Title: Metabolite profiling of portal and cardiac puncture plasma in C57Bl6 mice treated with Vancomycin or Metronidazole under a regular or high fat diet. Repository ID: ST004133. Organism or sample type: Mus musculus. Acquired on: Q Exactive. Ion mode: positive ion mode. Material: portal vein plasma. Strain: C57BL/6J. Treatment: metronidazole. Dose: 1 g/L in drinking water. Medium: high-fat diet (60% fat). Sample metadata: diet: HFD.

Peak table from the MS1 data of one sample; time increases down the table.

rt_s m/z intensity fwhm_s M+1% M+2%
103 345.224 4.6e5 7 - -
103 320.204 4.2e5 5 - -
103 391.271 2.4e5 2 - -
103 327.251 1.6e5 3 - -
103 458.271 1.5e6 3 - -
103 646.535 7.3e5 3 48 -
103 362.251 4.7e5 6 13 -
103 463.228 1.6e5 2 - -
103 490.306 8.0e5 4 - -
103 331.245 4.7e5 3 - -
103 606.417 4.5e5 4 - -
103 399.271 4.2e5 4 - -
103 611.498 1.9e5 3 - -
104 431.297 9.6e5 5 - -
104 348.235 3.5e5 6 - -
104 404.261 2.9e5 6 - -
104 219.194 2.5e5 4 - -
104 115.832 1.7e5 3 - -
104 426.215 1.6e5 1 - -
104 313.235 3.8e5 5 - -
104 459.275 3.8e5 3 - -
104 466.247 3.3e5 5 - -
104 157.049 3.0e5 5 - -
104 636.623 2.2e5 3 - -
104 471.292 2.5e6 3 26 -
104 511.285 1.3e6 3 26 -
104 385.219 1.2e6 3 27 -
104 430.240 7.8e5 3 - -
104 306.189 7.1e5 4 - -
104 418.173 6.8e5 5 - -
104 238.179 3.9e5 3 - -
104 630.613 2.8e5 3 - -
104 521.211 1.9e5 2 - -
104 491.308 1.9e5 2 - -
104 541.274 1.7e5 3 - -
104 607.421 1.6e5 3 - -
104 519.334 1.6e5 3 - -
105 317.230 1.5e6 3 17 -
105 437.212 8.8e5 4 20 -
105 299.219 8.8e5 4 20 -
105 650.639 3.7e5 3 64 -
105 294.153 3.3e5 4 - -
105 388.266 3.0e5 5 - -
105 390.245 2.9e5 5 - -
105 273.215 2.7e5 3 - -
105 113.059 1.8e5 4 - -
105 360.235 2.3e6 5 - -
105 256.189 1.9e6 3 - -
105 497.269 1.9e6 3 31 -
105 420.293 1.1e6 3 22 -
105 648.624 8.5e5 3 56 -
105 315.131 8.3e5 5 - -
105 620.592 5.6e5 2 39 -
105 425.250 5.5e5 5 - -
105 425.212 5.3e5 3 - -
105 388.157 5.3e5 4 - -
105 451.227 5.0e5 4 - -
105 411.196 4.6e5 2 - -
105 274.199 4.4e5 9 - -
105 372.153 4.1e5 2 - -
105 411.234 3.5e5 5 - -
105 441.245 2.5e5 6 - -
105 655.271 2.3e5 6 - -
105 103.800 2.1e5 4 - -
105 401.251 2.1e5 6 - -
105 397.181 1.9e5 2 - -
105 734.462 1.6e5 3 - -
105 267.170 2.1e6 3 15 -
105 246.168 7.1e5 5 - -
105 385.256 6.4e5 3 - -
105 139.111 4.6e5 3 - -
105 242.174 4.3e5 3 - -
105 374.251 3.8e5 4 - -
105 129.090 3.7e5 7 - -
105 604.599 3.7e5 3 - -
105 211.108 3.5e5 2 - -
105 205.142 3.3e5 3 - -
105 217.142 3.2e5 3 - -
105 265.102 3.1e5 3 - -
105 174.148 2.6e5 3 - -
105 415.179 2.6e5 6 - -
105 455.261 2.5e5 1 - -
105 383.203 2.2e5 3 - -
105 357.188 2.2e5 2 - -
105 502.262 2.1e5 7 - -
105 431.246 1.9e5 4 - -
105 602.583 1.9e5 3 - -
105 608.594 1.8e5 2 - -
105 102.091 1.7e5 2 - -
105 392.225 2.1e6 3 22 -
105 346.220 1.4e6 3 - -
105 375.199 1.4e6 2 - -
105 622.608 1.1e6 3 55 -
105 156.137 8.1e5 2 - -
105 403.266 7.5e5 5 - -
105 371.204 6.2e5 3 - -
105 462.274 4.8e5 2 - -
105 397.218 4.5e5 5 - -
105 423.196 4.3e5 4 - -
105 195.137 3.6e5 3 - -
105 454.170 2.8e5 3 - -
105 287.220 2.4e5 3 - -
105 309.203 2.3e5 3 - -
105 230.174 2.0e5 3 - -
105 101.059 1.9e5 3 - -
105 120.044 1.8e5 3 - -
105 316.209 1.8e5 4 - -
105 553.237 1.7e5 2 - -
105 415.265 1.7e5 3 - -
106 447.256 1.9e6 3 21 -
106 483.253 1.5e6 3 - -
106 406.277 1.3e6 3 26 -
106 218.137 1.3e6 5 - -
106 417.282 1.2e6 6 - -
106 371.240 1.1e6 3 22 -
106 371.276 9.0e5 3 31 -
106 389.251 8.8e5 5 - -
106 389.287 8.7e5 3 25 -
106 178.085 7.6e5 3 - -
106 361.183 7.4e5 3 - -
106 357.224 6.2e5 3 - -
106 361.239 5.3e5 4 - -
106 242.181 5.3e5 4 - -
106 279.111 5.2e5 4 - -
106 578.386 3.6e5 2 - -
106 272.184 3.6e5 5 - -
106 416.223 3.5e5 3 - -
106 339.214 2.3e5 2 - -
106 249.147 2.3e5 4 - -
106 560.229 2.2e5 3 - -
106 385.292 2.0e5 5 - -
106 348.162 2.0e5 2 - -
106 269.209 1.9e5 4 - -
106 524.200 1.8e5 3 - -
106 288.215 1.8e5 4 - -
106 376.230 1.7e5 4 - -
106 121.100 1.7e5 3 - -
106 329.147 1.9e6 5 25 -
106 155.106 1.2e6 14 - -
106 273.204 6.6e5 4 - -
106 375.235 6.4e5 6 - -
106 364.230 6.4e5 3 - -
106 325.197 5.0e5 3 - -
106 295.188 4.6e5 5 - -
106 210.111 4.4e5 3 - -
106 306.225 3.6e5 3 - -
106 253.178 3.4e5 4 - -
106 419.177 2.8e5 7 - -
106 387.235 2.2e5 3 - -
106 330.197 1.8e5 5 - -
106 311.219 1.7e5 4 - -
106 332.204 1.4e6 3 - -
106 378.209 1.2e6 3 16 -
106 357.261 9.7e5 3 21 -
106 392.261 7.6e5 3 25 -
106 311.182 4.7e5 5 - -
106 297.204 4.0e5 5 - -
106 347.204 3.7e5 2 - -
106 373.219 2.4e5 6 - -
106 347.223 2.3e5 4 - -
106 277.218 2.3e5 2 - -
106 297.121 2.2e5 3 - -
106 359.157 1.9e5 6 - -
106 330.225 1.8e5 3 - -
106 293.137 1.6e5 2 - -
106 375.271 1.1e6 3 21 -
106 315.178 8.9e5 6 23 -
106 327.214 6.6e5 6 - -
106 258.169 4.3e5 2 - -
106 594.578 2.6e5 2 - -
106 152.106 2.4e5 4 - -
106 286.199 2.0e5 4 - -
107 469.238 1.3e6 3 22 -
107 228.158 7.8e5 3 - -
107 203.127 4.1e5 4 - -
107 631.235 3.8e5 3 - -
107 341.230 3.8e5 6 - -
107 255.194 3.4e5 4 - -
107 185.127 3.0e5 2 - -
107 510.220 2.4e5 5 - -
107 509.209 2.1e5 2 - -
107 666.634 2.0e5 2 - -
107 216.158 1.9e5 3 - -
107 301.116 1.9e5 1 - -
107 390.208 1.5e6 3 21 -
107 318.189 8.5e5 3 - -
107 419.225 7.5e5 4 - -
107 109.101 7.2e5 6 - -
107 641.255 6.6e5 5 40 -
107 423.211 4.7e5 2 - -
107 409.180 4.5e5 4 - -
107 333.188 4.3e5 3 - -
107 508.205 3.5e5 4 - -
107 268.153 3.3e5 4 - -
107 274.163 3.1e5 5 - -
107 83.084 3.0e5 1 - -
107 132.044 2.9e5 4 - -
107 347.167 2.9e5 3 - -
107 336.199 2.7e5 2 - -
107 304.246 2.5e5 2 - -
